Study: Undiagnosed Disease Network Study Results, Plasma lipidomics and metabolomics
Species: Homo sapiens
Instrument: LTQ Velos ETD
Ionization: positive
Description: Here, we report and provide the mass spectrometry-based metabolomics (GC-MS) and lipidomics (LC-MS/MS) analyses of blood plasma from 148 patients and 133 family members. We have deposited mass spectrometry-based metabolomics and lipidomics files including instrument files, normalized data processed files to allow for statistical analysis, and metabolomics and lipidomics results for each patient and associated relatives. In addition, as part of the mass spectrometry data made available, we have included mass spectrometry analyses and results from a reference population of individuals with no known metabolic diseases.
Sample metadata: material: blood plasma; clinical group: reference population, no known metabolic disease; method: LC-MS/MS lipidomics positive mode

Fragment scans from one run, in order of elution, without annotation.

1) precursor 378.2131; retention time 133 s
|Peak|peak_mz|INTENSITY|
|:---|:---|:---|
|1|369.3478|100|
|2|361.1955|26|
|3|360.2191|22|
|4|98.9823|15|
|5|157.1032|14|
|6|343.0710|12|
|7|354.7418|9|
|8|115.0419|9|
|9|123.1480|8|
|10|113.0790|8|

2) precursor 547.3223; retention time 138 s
|Peak|peak_mz|INTENSITY|
|:---|:---|:---|
|1|529.3958|100|
|2|530.2847|45|
|3|538.8613|25|
|4|512.2474|25|
|5|417.2834|20|
|6|459.3002|20|
|7|503.3398|20|
|8|487.3580|17|
|9|538.1432|17|
|10|528.3476|16|

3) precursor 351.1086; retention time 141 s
|Peak|peak_mz|INTENSITY|
|:---|:---|:---|
|1|333.2473|100|
|2|293.0502|18|
|3|291.2646|17|
|4|305.2352|16|
|5|315.2489|13|
|6|289.2290|12|
|7|332.2953|7|
|8|123.0352|7|
|9|287.2381|7|
|10|307.2118|7|

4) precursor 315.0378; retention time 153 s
|Peak|peak_mz|INTENSITY|
|:---|:---|:---|
|1|282.9908|100|
|2|297.1405|24|
|3|298.1578|12|
|4|269.1871|11|
|5|219.1303|10|
|6|255.2381|9|
|7|181.1715|6|
|8|187.1776|4|
|9|271.0666|4|
|10|257.2176|4|

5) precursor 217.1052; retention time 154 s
|Peak|peak_mz|INTENSITY|
|:---|:---|:---|
|1|199.1989|100|
|2|173.1870|44|
|3|189.0478|39|
|4|157.1712|28|
|5|161.1566|27|
|6|147.1778|20|
|7|155.1649|19|
|8|175.1978|18|
|9|159.1210|17|
|10|158.0387|15|

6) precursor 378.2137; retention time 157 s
|Peak|peak_mz|INTENSITY|
|:---|:---|:---|
|1|361.1669|100|
|2|360.2397|95|
|3|99.1258|92|
|4|157.1602|74|
|5|115.0291|52|
|6|318.2371|49|
|7|97.1001|49|
|8|289.2454|38|
|9|346.2222|38|
|10|296.1500|36|

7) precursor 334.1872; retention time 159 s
|Peak|peak_mz|INTENSITY|
|:---|:---|:---|
|1|317.1744|100|
|2|316.2995|75|
|3|302.1755|73|
|4|171.1775|37|
|5|169.1529|36|
|6|113.0978|32|
|7|176.1709|30|
|8|299.1787|30|
|9|157.1436|24|
|10|115.1009|21|

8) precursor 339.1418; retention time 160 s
|Peak|peak_mz|INTENSITY|
|:---|:---|:---|
|1|279.1405|100|
|2|321.1696|82|
|3|209.1085|80|
|4|251.1372|75|
|5|257.0658|41|
|6|225.0471|37|
|7|265.1908|30|
|8|281.1222|25|
|9|239.1337|23|
|10|267.1139|23|

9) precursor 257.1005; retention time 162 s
|Peak|peak_mz|INTENSITY|
|:---|:---|:---|
|1|239.1622|100|
|2|175.0883|48|
|3|225.2433|22|
|4|211.2151|20|
|5|197.1656|18|
|6|240.1357|15|
|7|183.2221|14|
|8|213.1625|13|
|9|167.1331|12|
|10|159.0603|10|

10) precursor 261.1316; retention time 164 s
|Peak|peak_mz|INTENSITY|
|:---|:---|:---|
|1|229.0143|100|
|2|243.1482|85|
|3|183.1272|64|
|4|178.9675|29|
|5|201.1529|29|
|6|147.0851|28|
|7|217.0841|23|
|8|219.2133|21|
|9|233.1812|20|
|10|242.2760|19|

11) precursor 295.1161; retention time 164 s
|Peak|peak_mz|INTENSITY|
|:---|:---|:---|
|1|277.1700|100|
|2|207.0810|37|
|3|123.0168|37|
|4|237.0635|35|
|5|235.1392|34|
|6|181.0854|31|
|7|137.0440|19|
|8|195.0803|16|
|9|191.1747|15|
|10|259.1349|14|

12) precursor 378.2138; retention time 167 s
|Peak|peak_mz|INTENSITY|
|:---|:---|:---|
|1|99.0437|100|
|2|115.0754|55|
|3|101.0600|51|
|4|97.0647|49|
|5|320.1161|44|
|6|131.0726|44|
|7|157.0851|38|
|8|318.1027|35|
|9|98.9860|33|
|10|246.2746|30|

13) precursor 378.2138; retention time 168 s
|Peak|peak_mz|INTENSITY|
|:---|:---|:---|
|1|361.1426|100|
|2|360.2343|74|
|3|156.9563|54|
|4|99.0104|34|
|5|113.0293|29|
|6|115.0325|29|
|7|97.0716|28|
|8|248.2180|24|
|9|343.1899|24|
|10|318.2831|23|

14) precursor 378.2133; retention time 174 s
|Peak|peak_mz|INTENSITY|
|:---|:---|:---|
|1|360.1331|100|
|2|361.1651|89|
|3|157.0852|48|
|4|99.0510|47|
|5|113.0315|47|
|6|248.1675|41|
|7|115.0405|35|
|8|343.2345|34|
|9|97.0607|33|
|10|111.0846|29|

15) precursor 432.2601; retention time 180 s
|Peak|peak_mz|INTENSITY|
|:---|:---|:---|
|1|415.1922|100|
|2|416.1794|86|
|3|373.1343|15|
|4|398.1705|14|
|5|397.3143|12|
|6|375.1517|9|
|7|389.2337|9|
|8|387.2707|9|
|9|388.2365|8|
|10|123.0598|8|

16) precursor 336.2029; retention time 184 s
|Peak|peak_mz|INTENSITY|
|:---|:---|:---|
|1|318.2493|100|
|2|319.2790|45|
|3|276.2911|18|
|4|123.1590|15|
|5|301.2027|13|
|6|99.0804|12|
|7|131.0214|10|
|8|277.2841|10|
|9|290.2191|8|
|10|140.9886|8|

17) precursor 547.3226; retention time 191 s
|Peak|peak_mz|INTENSITY|
|:---|:---|:---|
|1|547.3234|100|
|2|529.3295|78|
|3|530.3482|60|
|4|417.2191|57|
|5|512.3424|22|
|6|357.2481|21|
|7|487.2885|19|
|8|528.5690|17|
|9|459.3850|13|
|10|489.2845|13|

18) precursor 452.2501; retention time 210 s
|Peak|peak_mz|INTENSITY|
|:---|:---|:---|
|1|434.3339|100|
|2|435.3441|47|
|3|99.0167|40|
|4|433.3233|37|
|5|113.1246|28|
|6|111.0317|24|
|7|123.1564|22|
|8|392.2502|19|
|9|157.1017|19|
|10|97.1321|19|

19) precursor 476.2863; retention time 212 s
|Peak|peak_mz|INTENSITY|
|:---|:---|:---|
|1|459.3151|100|
|2|460.2875|73|
|3|417.1544|26|
|4|419.2716|19|
|5|458.4193|17|
|6|347.2076|14|
|7|442.3745|14|
|8|441.2903|12|
|9|431.3711|12|
|10|433.2571|11|

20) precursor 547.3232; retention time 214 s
|Peak|peak_mz|INTENSITY|
|:---|:---|:---|
|1|529.4375|100|
|2|530.4496|91|
|3|417.2159|56|
|4|528.7654|31|
|5|512.3669|23|
|6|487.2874|19|
|7|489.3112|19|
|8|459.3314|17|
|9|449.1344|16|
|10|515.3723|14|

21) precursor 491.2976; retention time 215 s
|Peak|peak_mz|INTENSITY|
|:---|:---|:---|
|1|475.2820|100|
|2|474.4448|84|
|3|362.3151|51|
|4|457.2683|42|
|5|432.2585|33|
|6|123.1492|24|
|7|473.4832|17|
|8|139.1242|15|
|9|113.0659|14|
|10|429.1554|14|

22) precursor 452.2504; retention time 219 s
|Peak|peak_mz|INTENSITY|
|:---|:---|:---|
|1|434.2820|100|
|2|435.2396|77|
|3|99.0290|71|
|4|433.3297|68|
|5|113.0575|63|
|6|97.0252|35|
|7|123.0928|34|
|8|157.0771|29|
|9|417.2809|25|
|10|141.0926|24|

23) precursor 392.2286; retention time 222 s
|Peak|peak_mz|INTENSITY|
|:---|:---|:---|
|1|375.1994|100|
|2|374.3294|51|
|3|357.1634|31|
|4|97.0933|23|
|5|113.0910|22|
|6|99.0643|22|
|7|157.0751|21|
|8|115.0111|13|
|9|329.2674|12|
|10|373.4102|12|

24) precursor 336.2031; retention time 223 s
|Peak|peak_mz|INTENSITY|
|:---|:---|:---|
|1|318.2211|100|
|2|319.1675|54|
|3|215.0735|28|
|4|276.1836|14|
|5|115.1555|13|
|6|301.1333|12|
|7|274.1334|10|
|8|290.1881|10|
|9|300.2819|9|
|10|291.3054|8|

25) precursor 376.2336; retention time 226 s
|Peak|peak_mz|INTENSITY|
|:---|:---|:---|
|1|359.1686|100|
|2|157.1195|51|
|3|341.1591|37|
|4|99.0282|33|
|5|358.3419|17|
|6|97.0614|12|
|7|299.1071|12|
|8|113.0202|10|
|9|331.2172|9|
|10|313.1283|9|

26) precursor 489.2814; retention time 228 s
|Peak|peak_mz|INTENSITY|
|:---|:---|:---|
|1|471.2449|100|
|2|472.2318|81|
|3|480.7205|43|
|4|454.3356|30|
|5|429.1970|29|
|6|401.1718|19|
|7|359.3164|17|
|8|453.3904|16|
|9|445.3446|13|
|10|425.4697|12|

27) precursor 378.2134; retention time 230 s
|Peak|peak_mz|INTENSITY|
|:---|:---|:---|
|1|361.1244|100|
|2|360.0866|91|
|3|99.0471|59|
|4|157.0359|53|
|5|113.0339|50|
|6|123.1499|42|
|7|115.1421|37|
|8|141.0392|32|
|9|248.1427|30|
|10|111.1177|27|

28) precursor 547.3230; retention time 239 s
|Peak|peak_mz|INTENSITY|
|:---|:---|:---|
|1|529.3851|100|
|2|530.3354|76|
|3|417.1974|59|
|4|547.3226|33|
|5|418.1895|24|
|6|528.7226|10|
|7|512.2522|9|
|8|487.3286|8|
|9|489.3229|6|
|10|277.1995|5|

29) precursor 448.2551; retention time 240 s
|Peak|peak_mz|INTENSITY|
|:---|:---|:---|
|1|392.1153|100|
|2|431.2381|76|
|3|430.5002|52|
|4|413.0735|36|
|5|318.2027|31|
|6|169.1307|22|
|7|429.3471|21|
|8|403.2133|19|
|9|99.0392|17|
|10|157.0394|15|

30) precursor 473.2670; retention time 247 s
|Peak|peak_mz|INTENSITY|
|:---|:---|:---|
|1|455.3333|100|
|2|456.2862|56|
|3|343.0214|22|
|4|230.2339|18|
|5|415.2278|18|
|6|454.4784|18|
|7|437.1997|17|
|8|385.2443|17|
|9|438.2445|15|
|10|413.1852|14|

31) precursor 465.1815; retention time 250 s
|Peak|peak_mz|INTENSITY|
|:---|:---|:---|
|1|433.1790|100|
|2|409.1626|67|
|3|387.2220|64|
|4|447.2981|8|
|5|331.1630|3|
|6|377.1374|3|
|7|408.3593|3|

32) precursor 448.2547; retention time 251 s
|Peak|peak_mz|INTENSITY|
|:---|:---|:---|
|1|392.1057|100|
|2|431.2023|49|
|3|430.4251|21|
|4|318.1562|17|
|5|169.0157|14|
|6|413.1898|14|
|7|115.0536|8|
|8|98.9967|8|
|9|123.0209|7|
|10|113.0541|7|

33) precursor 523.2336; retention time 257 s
|Peak|peak_mz|INTENSITY|
|:---|:---|:---|
|1|465.2175|100|
|2|505.3406|58|
|3|463.2056|40|
|4|393.2293|21|
|5|423.3348|15|
|6|449.2897|13|
|7|477.3186|13|
|8|506.3574|13|
|9|435.3293|12|
|10|447.4200|12|

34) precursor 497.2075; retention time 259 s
|Peak|peak_mz|INTENSITY|
|:---|:---|:---|
|1|419.1845|100|
|2|465.1819|58|
|3|401.1960|41|
|4|479.2069|30|
|5|447.1210|20|
|6|197.0521|13|
|7|440.1362|11|
|8|441.1043|8|
|9|439.0524|4|
|10|409.1582|3|

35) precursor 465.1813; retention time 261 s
|Peak|peak_mz|INTENSITY|
|:---|:---|:---|
|1|433.1899|100|
|2|387.2272|60|
|3|409.1584|56|
|4|331.1723|4|
|5|408.3195|3|

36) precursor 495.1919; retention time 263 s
|Peak|peak_mz|INTENSITY|
|:---|:---|:---|
|1|439.1038|100|
|2|369.1877|10|

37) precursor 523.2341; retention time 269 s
|Peak|peak_mz|INTENSITY|
|:---|:---|:---|
|1|465.2103|100|
|2|505.4030|14|
|3|463.3137|12|
|4|447.4614|10|
|5|504.5504|7|
|6|435.3664|7|
|7|409.2122|6|
|8|192.9898|6|
|9|479.0336|5|
|10|337.2319|5|

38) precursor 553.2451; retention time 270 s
|Peak|peak_mz|INTENSITY|
|:---|:---|:---|
|1|495.2156|100|
|2|535.2767|17|
|3|465.2317|8|
|4|423.3093|8|
|5|493.3552|7|
|6|544.2356|5|
|7|365.1596|5|
|8|309.2189|5|
|9|339.2457|5|
|10|323.1615|4|

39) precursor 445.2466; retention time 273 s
|Peak|peak_mz|INTENSITY|
|:---|:---|:---|
|1|427.1971|100|
|2|428.2461|51|
|3|429.0964|26|
|4|436.7106|17|
|5|385.1531|16|
|6|409.2216|15|
|7|399.2553|14|
|8|410.2196|14|
|9|313.1960|12|
|10|357.3395|11|

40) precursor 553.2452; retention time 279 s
|Peak|peak_mz|INTENSITY|
|:---|:---|:---|
|1|495.1565|100|
|2|535.3505|15|
|3|493.1686|12|
|4|423.2179|11|
|5|534.6685|7|
|6|309.1263|6|
|7|465.3188|5|
|8|365.1839|5|
|9|463.2712|5|
|10|439.3070|4|

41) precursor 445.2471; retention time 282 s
|Peak|peak_mz|INTENSITY|
|:---|:---|:---|
|1|427.2441|100|
|2|428.2877|70|
|3|436.7862|28|
|4|409.4168|24|
|5|429.2257|24|
|6|399.3553|24|
|7|387.2987|18|
|8|385.2465|18|
|9|410.2973|16|
|10|357.3569|13|

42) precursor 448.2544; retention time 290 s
|Peak|peak_mz|INTENSITY|
|:---|:---|:---|
|1|431.2425|100|
|2|430.3883|42|
|3|318.2246|33|
|4|413.3206|29|
|5|169.1064|24|
|6|123.0716|17|
|7|403.2638|17|
|8|429.4492|17|
|9|355.7750|15|
|10|371.2533|15|

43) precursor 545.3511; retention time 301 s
|Peak|peak_mz|INTENSITY|
|:---|:---|:---|
|1|545.3521|100|
|2|487.9342|89|
|3|527.2181|83|
|4|528.2795|47|
|5|478.3694|36|
|6|485.1815|20|
|7|510.3783|19|
|8|468.4705|16|
|9|415.3067|16|
|10|355.1756|15|

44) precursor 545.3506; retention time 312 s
|Peak|peak_mz|INTENSITY|
|:---|:---|:---|
|1|527.4771|100|
|2|536.2700|98|
|3|478.2131|66|
|4|528.3824|58|
|5|536.9785|34|
|6|485.1475|29|
|7|510.3124|25|
|8|487.2747|23|
|9|498.5636|22|
|10|415.3330|21|

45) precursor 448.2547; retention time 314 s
|Peak|peak_mz|INTENSITY|
|:---|:---|:---|
|1|431.3170|100|
|2|355.8931|54|
|3|430.4949|51|
|4|393.1865|45|
|5|318.1929|42|
|6|413.2220|41|
|7|403.2316|36|
|8|169.0333|25|
|9|99.0808|17|
|10|157.1391|17|

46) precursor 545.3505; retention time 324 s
|Peak|peak_mz|INTENSITY|
|:---|:---|:---|
|1|478.4209|100|
|2|527.2537|44|
|3|536.1393|33|
|4|528.2620|24|
|5|536.9285|12|
|6|485.1201|11|
|7|415.1936|9|
|8|510.2946|9|
|9|499.2054|9|
|10|472.6948|8|

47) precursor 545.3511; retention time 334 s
|Peak|peak_mz|INTENSITY|
|:---|:---|:---|
|1|273.2627|100|
|2|272.2593|60|
|3|274.2655|44|
|4|100.0753|3|

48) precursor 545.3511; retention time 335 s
|Peak|peak_mz|INTENSITY|
|:---|:---|:---|
|1|273.2357|100|
|2|272.2452|88|
|3|274.2291|17|
|4|527.3291|9|
|5|528.3465|5|

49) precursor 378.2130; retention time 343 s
|Peak|peak_mz|INTENSITY|
|:---|:---|:---|
|1|360.3552|100|
|2|361.1944|76|
|3|99.0658|47|
|4|157.0383|44|
|5|115.1343|43|
|6|97.0432|30|
|7|113.1244|28|
|8|248.0735|27|
|9|111.0522|26|
|10|141.1039|22|

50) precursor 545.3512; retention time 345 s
|Peak|peak_mz|INTENSITY|
|:---|:---|:---|
|1|527.3931|100|
|2|528.3839|62|
|3|526.3852|44|
|4|536.3002|33|
|5|445.0948|32|
|6|273.3279|31|
|7|415.3179|29|
|8|510.3889|27|
|9|444.1429|25|
|10|487.3987|21|

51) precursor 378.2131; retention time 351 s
|Peak|peak_mz|INTENSITY|
|:---|:---|:---|
|1|360.0847|100|
|2|361.1716|66|
|3|99.0043|51|
|4|115.1340|32|
|5|157.1050|30|
|6|97.0523|30|
|7|113.1285|29|
|8|248.2740|28|
|9|123.1143|25|
|10|101.0834|23|

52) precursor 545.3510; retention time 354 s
|Peak|peak_mz|INTENSITY|
|:---|:---|:---|
|1|527.4453|100|
|2|528.3589|88|
|3|526.5301|48|
|4|415.2536|32|
|5|485.4126|24|
|6|510.4336|24|
|7|473.6691|23|
|8|487.3397|21|
|9|536.5120|18|
|10|509.4064|17|

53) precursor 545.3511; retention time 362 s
|Peak|peak_mz|INTENSITY|
|:---|:---|:---|
|1|526.3528|100|
|2|527.3434|91|
|3|528.2786|30|
|4|184.1213|15|
|5|510.2597|13|
|6|185.1506|13|
|7|499.2374|13|
|8|457.3937|9|
|9|487.2645|9|
|10|509.3790|8|

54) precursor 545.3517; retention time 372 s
|Peak|peak_mz|INTENSITY|
|:---|:---|:---|
|1|527.3907|100|
|2|528.4112|59|
|3|478.4808|37|
|4|487.3307|20|
|5|509.4808|17|
|6|415.2720|16|
|7|457.2044|16|
|8|526.3948|15|
|9|501.2679|14|
|10|510.3730|12|

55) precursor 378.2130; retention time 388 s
|Peak|peak_mz|INTENSITY|
|:---|:---|:---|
|1|360.2556|100|
|2|361.1528|58|
|3|99.0990|55|
|4|157.0394|46|
|5|114.9837|40|
|6|123.0465|37|
|7|113.0096|36|
|8|318.1344|35|
|9|248.2248|35|
|10|97.0854|33|

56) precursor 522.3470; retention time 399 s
|Peak|peak_mz|INTENSITY|
|:---|:---|:---|
|1|504.3738|100|
|2|184.0903|76|
|3|185.0620|32|
|4|503.4412|23|
|5|186.0648|22|
|6|502.4051|4|

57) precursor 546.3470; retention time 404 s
|Peak|peak_mz|INTENSITY|
|:---|:---|:---|
|1|184.0739|100|
|2|104.1071|43|
|3|546.3469|31|
|4|185.0775|31|
|5|186.0782|16|
|6|105.1104|12|
|7|528.3370|10|
|8|527.3344|6|

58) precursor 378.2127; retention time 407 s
|Peak|peak_mz|INTENSITY|
|:---|:---|:---|
|1|360.3266|100|
|2|361.3270|67|
|3|99.0945|37|
|4|157.1710|35|
|5|115.1301|33|
|6|248.2087|26|
|7|141.1001|22|
|8|111.0830|21|
|9|359.2666|19|
|10|113.0833|15|

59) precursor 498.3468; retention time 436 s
|Peak|peak_mz|INTENSITY|
|:---|:---|:---|
|1|480.4231|100|
|2|184.0864|94|
|3|479.4592|62|
|4|185.0923|37|
|5|186.0914|21|
|6|478.5752|6|

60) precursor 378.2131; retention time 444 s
|Peak|peak_mz|INTENSITY|
|:---|:---|:---|
|1|361.2085|100|
|2|360.2516|80|
|3|99.0405|52|
|4|115.0610|46|
|5|157.0520|42|
|6|97.1199|31|
|7|343.1817|29|
|8|101.0460|28|
|9|113.0340|28|
|10|248.1135|27|

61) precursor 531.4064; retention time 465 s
|Peak|peak_mz|INTENSITY|
|:---|:---|:---|
|1|184.0740|100|
|2|104.1072|42|
|3|185.0776|36|
|4|186.0783|21|
|5|531.4031|19|
|6|105.1104|12|
|7|513.3970|9|
|8|512.3934|4|

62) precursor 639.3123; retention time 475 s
|Peak|peak_mz|INTENSITY|
|:---|:---|:---|
|1|583.2508|100|
|2|527.1882|30|
|3|582.2478|27|
|4|526.1855|16|
|5|639.3135|15|
|6|394.0908|8|
|7|395.0931|7|
|8|393.0875|5|
|9|338.0282|3|

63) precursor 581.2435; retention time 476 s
|Peak|peak_mz|INTENSITY|
|:---|:---|:---|
|1|581.2452|100|
|2|525.1827|83|
|3|393.0881|44|
|4|337.0252|28|
|5|469.1198|19|
|6|239.0481|5|
|7|147.1176|5|
|8|526.1871|3|
|9|295.1106|3|

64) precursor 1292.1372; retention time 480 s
|Peak|peak_mz|INTENSITY|
|:---|:---|:---|
|1|974.5676|100|
|2|656.6038|10|
|3|997.5851|9|
|4|603.4276|9|
|5|1103.7308|4|
|6|1274.5254|4|

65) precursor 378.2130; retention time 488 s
|Peak|peak_mz|INTENSITY|
|:---|:---|:---|
|1|361.1913|100|
|2|360.3538|91|
|3|99.0379|57|
|4|157.0696|52|
|5|115.1146|38|
|6|248.1750|33|
|7|113.0510|33|
|8|343.2020|32|
|9|101.0731|25|
|10|318.2188|25|

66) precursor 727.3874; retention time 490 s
|Peak|peak_mz|INTENSITY|
|:---|:---|:---|
|1|669.3326|100|
|2|613.2704|37|
|3|670.3378|29|
|4|727.3867|28|
|5|369.1836|13|
|6|614.2755|10|
|7|557.2090|5|

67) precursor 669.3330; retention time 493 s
|Peak|peak_mz|INTENSITY|
|:---|:---|:---|
|1|369.1836|100|
|2|613.2711|100|
|3|557.2085|56|
|4|669.3334|47|
|5|313.1209|29|
|6|181.0266|17|
|7|283.1104|11|
|8|245.0946|7|
|9|501.1454|4|
|10|383.1996|3|

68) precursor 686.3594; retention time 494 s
|Peak|peak_mz|INTENSITY|
|:---|:---|:---|
|1|669.4863|100|
|2|668.6111|8|
|3|651.4253|6|
|4|386.3310|5|

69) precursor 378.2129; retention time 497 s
|Peak|peak_mz|INTENSITY|
|:---|:---|:---|
|1|361.2704|100|
|2|319.1897|81|
|3|360.3225|60|
|4|99.0429|45|
|5|157.1054|38|
|6|113.1515|35|
|7|97.1308|32|
|8|318.0826|27|
|9|248.0021|26|
|10|141.1419|22|

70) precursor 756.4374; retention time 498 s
|Peak|peak_mz|INTENSITY|
|:---|:---|:---|
|1|669.4162|100|
|2|747.3183|46|
|3|748.1254|14|
|4|738.6187|9|
|5|721.4885|8|
|6|739.5228|7|
|7|635.2781|6|
|8|696.5229|5|
|9|626.4301|4|
|10|695.5526|4|

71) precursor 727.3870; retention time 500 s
|Peak|peak_mz|INTENSITY|
|:---|:---|:---|
|1|669.3327|100|
|2|727.3868|46|
|3|613.2700|29|
|4|123.0420|8|
|5|369.1869|7|
|6|195.0994|6|
|7|137.0575|5|
|8|253.1050|5|
|9|323.1495|4|
|10|181.0830|4|

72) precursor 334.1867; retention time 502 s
|Peak|peak_mz|INTENSITY|
|:---|:---|:---|
|1|317.1508|100|
|2|316.2520|54|
|3|299.2318|31|
|4|101.1216|30|
|5|97.0690|26|
|6|157.1199|23|
|7|113.0110|21|
|8|171.1385|21|
|9|215.1376|19|
|10|169.1286|19|

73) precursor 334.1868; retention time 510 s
|Peak|peak_mz|INTENSITY|
|:---|:---|:---|
|1|317.1565|100|
|2|316.2562|68|
|3|101.0933|37|
|4|171.0706|34|
|5|169.1403|34|
|6|299.2832|25|
|7|115.1541|22|
|8|97.0571|21|
|9|99.0645|21|
|10|215.2399|19|

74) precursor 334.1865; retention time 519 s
|Peak|peak_mz|INTENSITY|
|:---|:---|:---|
|1|317.1202|100|
|2|316.2209|54|
|3|101.0523|26|
|4|171.1016|23|
|5|169.1643|23|
|6|115.0908|20|
|7|109.1244|19|
|8|149.0512|16|
|9|157.0830|16|
|10|215.1946|16|

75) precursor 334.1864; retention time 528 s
|Peak|peak_mz|INTENSITY|
|:---|:---|:---|
|1|317.2363|100|
|2|316.2912|56|
|3|169.1298|29|
|4|99.0957|22|
|5|215.1863|21|
|6|167.0296|20|
|7|299.2207|18|
|8|274.1979|18|
|9|171.1372|17|
|10|113.1122|17|

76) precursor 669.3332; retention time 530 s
|Peak|peak_mz|INTENSITY|
|:---|:---|:---|
|1|613.2709|100|
|2|669.3333|72|
|3|369.1836|63|
|4|557.2083|37|
|5|313.1209|15|
|6|181.0265|6|
|7|283.1103|6|
|8|245.0945|3|

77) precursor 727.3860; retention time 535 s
|Peak|peak_mz|INTENSITY|
|:---|:---|:---|
|1|597.2793|100|
|2|709.4245|98|
|3|667.3305|84|
|4|639.4696|78|
|5|669.4816|76|
|6|710.4659|34|
|7|653.5369|33|
|8|629.3413|32|
|9|369.2981|31|
|10|351.0247|30|

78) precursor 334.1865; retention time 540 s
|Peak|peak_mz|INTENSITY|
|:---|:---|:---|
|1|317.1696|100|
|2|316.2066|76|
|3|101.1042|37|
|4|97.0809|33|
|5|171.1446|33|
|6|157.1334|32|
|7|113.0516|29|
|8|299.2157|27|
|9|149.0985|24|
|10|215.2003|24|

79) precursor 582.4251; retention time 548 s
|Peak|peak_mz|INTENSITY|
|:---|:---|:---|
|1|524.3794|100|
|2|565.4410|48|
|3|283.2604|12|
|4|564.8053|9|
|5|525.0968|3|

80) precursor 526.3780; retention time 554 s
|Peak|peak_mz|INTENSITY|
|:---|:---|:---|
|1|508.4187|100|
|2|507.4323|52|
|3|184.0797|26|
|4|185.0634|9|
|5|506.5021|5|
|6|186.0616|5|
|7|526.3853|3|

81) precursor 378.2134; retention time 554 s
|Peak|peak_mz|INTENSITY|
|:---|:---|:---|
|1|360.2993|100|
|2|361.2284|85|
|3|99.0672|58|
|4|115.0695|49|
|5|113.0564|37|
|6|157.1835|36|
|7|343.3148|28|
|8|101.1147|25|
|9|248.2302|18|
|10|123.0909|18|

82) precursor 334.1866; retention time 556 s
|Peak|peak_mz|INTENSITY|
|:---|:---|:---|
|1|317.2582|100|
|2|316.2278|34|
|3|101.1022|28|
|4|171.1378|23|
|5|299.0835|19|
|6|113.0573|15|
|7|169.1826|15|
|8|157.0591|14|
|9|149.0978|13|
|10|215.2601|13|

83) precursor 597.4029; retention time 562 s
|Peak|peak_mz|INTENSITY|
|:---|:---|:---|
|1|219.1750|100|
|2|123.0419|24|
|3|195.0999|19|
|4|237.1106|15|
|5|209.0791|14|
|6|565.3860|13|
|7|181.0846|12|
|8|318.2168|11|
|9|137.0583|9|
|10|223.0948|9|

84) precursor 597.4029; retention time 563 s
|Peak|peak_mz|INTENSITY|
|:---|:---|:---|
|1|219.1202|100|
|2|579.4560|56|
|3|580.3439|27|
|4|467.2338|16|
|5|537.1719|15|
|6|353.1649|10|
|7|539.1948|9|
|8|509.3776|9|
|9|578.4606|8|
|10|565.4628|8|

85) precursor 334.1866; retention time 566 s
|Peak|peak_mz|INTENSITY|
|:---|:---|:---|
|1|334.1909|100|
|2|317.1372|79|
|3|316.2371|40|
|4|101.0359|24|
|5|169.1715|24|
|6|149.1130|16|
|7|299.1814|16|
|8|215.1747|15|
|9|157.1147|13|
|10|171.1275|13|

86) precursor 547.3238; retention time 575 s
|Peak|peak_mz|INTENSITY|
|:---|:---|:---|
|1|529.4612|100|
|2|530.3403|59|
|3|487.3108|42|
|4|528.5858|32|
|5|417.2809|19|
|6|511.2485|19|
|7|489.4438|17|
|8|512.3176|15|
|9|309.3867|14|
|10|459.3442|12|

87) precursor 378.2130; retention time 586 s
|Peak|peak_mz|INTENSITY|
|:---|:---|:---|
|1|360.2673|100|
|2|361.2563|80|
|3|99.0435|47|
|4|97.1111|36|
|5|157.0463|35|
|6|111.0634|28|
|7|123.0896|25|
|8|113.0264|25|
|9|248.1019|24|
|10|115.1162|24|

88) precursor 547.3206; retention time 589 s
|Peak|peak_mz|INTENSITY|
|:---|:---|:---|
|1|529.4258|100|
|2|530.3046|46|
|3|487.3629|29|
|4|528.5112|26|
|5|417.2862|23|
|6|511.2315|16|
|7|489.2860|16|
|8|512.4100|15|
|9|459.3401|11|
|10|447.2403|8|

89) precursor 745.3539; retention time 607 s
|Peak|peak_mz|INTENSITY|
|:---|:---|:---|
|1|184.0739|100|
|2|133.0862|12|
|3|687.2953|10|
|4|123.0417|9|
|5|185.0773|7|
|6|181.0844|5|
|7|195.0992|4|
|8|177.1130|4|
|9|631.2474|4|
|10|255.1178|4|

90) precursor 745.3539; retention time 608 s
|Peak|peak_mz|INTENSITY|
|:---|:---|:---|
|1|727.6029|100|
|2|687.2408|53|
|3|728.5731|48|
|4|726.9474|20|
|5|685.3903|18|
|6|615.4704|17|
|7|184.0200|16|
|8|701.1016|9|
|9|613.3388|7|
|10|657.4541|7|

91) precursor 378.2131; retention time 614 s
|Peak|peak_mz|INTENSITY|
|:---|:---|:---|
|1|360.2939|100|
|2|361.2493|90|
|3|99.0193|51|
|4|157.1487|48|
|5|343.2477|41|
|6|97.0975|31|
|7|141.0407|30|
|8|113.0769|28|
|9|101.0259|27|
|10|115.1023|25|

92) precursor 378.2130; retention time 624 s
|Peak|peak_mz|INTENSITY|
|:---|:---|:---|
|1|360.2552|100|
|2|361.1056|79|
|3|99.1270|45|
|4|157.0877|35|
|5|115.1006|30|
|6|113.0420|26|
|7|141.1415|22|
|8|343.1852|21|
|9|123.1527|18|
|10|248.2175|18|

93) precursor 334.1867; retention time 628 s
|Peak|peak_mz|INTENSITY|
|:---|:---|:---|
|1|317.1876|100|
|2|316.3011|43|
|3|97.1188|31|
|4|113.1360|30|
|5|169.1518|26|
|6|101.0897|25|
|7|171.0016|23|
|8|299.2947|21|
|9|157.1240|21|
|10|149.1797|17|

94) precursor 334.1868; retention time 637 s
|Peak|peak_mz|INTENSITY|
|:---|:---|:---|
|1|317.2911|100|
|2|316.2770|70|
|3|171.1210|34|
|4|101.0696|28|
|5|299.2129|27|
|6|115.0853|19|
|7|123.1583|19|
|8|99.0089|19|
|9|167.2015|18|
|10|113.1057|16|

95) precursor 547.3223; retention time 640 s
|Peak|peak_mz|INTENSITY|
|:---|:---|:---|
|1|529.4265|100|
|2|530.3425|45|
|3|528.5056|33|
|4|487.2274|20|
|5|489.0983|14|
|6|417.3504|14|
|7|511.4418|11|
|8|512.3607|9|
|9|459.4299|8|
|10|428.3485|7|

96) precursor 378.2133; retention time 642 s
|Peak|peak_mz|INTENSITY|
|:---|:---|:---|
|1|361.2607|100|
|2|360.2763|79|
|3|115.1309|50|
|4|99.0639|44|
|5|156.9630|42|
|6|113.1386|34|
|7|248.2025|31|
|8|111.0629|28|
|9|123.1027|26|
|10|141.0750|25|

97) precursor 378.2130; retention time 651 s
|Peak|peak_mz|INTENSITY|
|:---|:---|:---|
|1|361.2589|100|
|2|360.2267|91|
|3|157.0998|47|
|4|99.1040|44|
|5|97.1230|38|
|6|115.0677|29|
|7|248.2610|29|
|8|318.2938|24|
|9|343.1810|24|
|10|101.1360|23|

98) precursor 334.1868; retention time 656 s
|Peak|peak_mz|INTENSITY|
|:---|:---|:---|
|1|317.1915|100|
|2|316.1510|53|
|3|215.1442|31|
|4|169.1152|25|
|5|101.1396|25|
|6|97.1244|23|
|7|299.2429|20|
|8|115.0916|17|
|9|157.1328|16|
|10|99.1184|15|

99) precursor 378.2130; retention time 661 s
|Peak|peak_mz|INTENSITY|
|:---|:---|:---|
|1|361.2016|100|
|2|360.2923|84|
|3|99.0756|75|
|4|157.0290|55|
|5|115.0596|49|
|6|248.2383|44|
|7|113.1342|39|
|8|97.1051|38|
|9|343.2552|30|
|10|318.0908|28|

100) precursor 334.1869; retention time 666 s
|Peak|peak_mz|INTENSITY|
|:---|:---|:---|
|1|317.1547|100|
|2|316.1378|68|
|3|97.1166|40|
|4|101.1028|24|
|5|299.2162|20|
|6|99.0730|20|
|7|215.1468|19|
|8|167.0070|19|
|9|169.1123|19|
|10|115.0625|18|
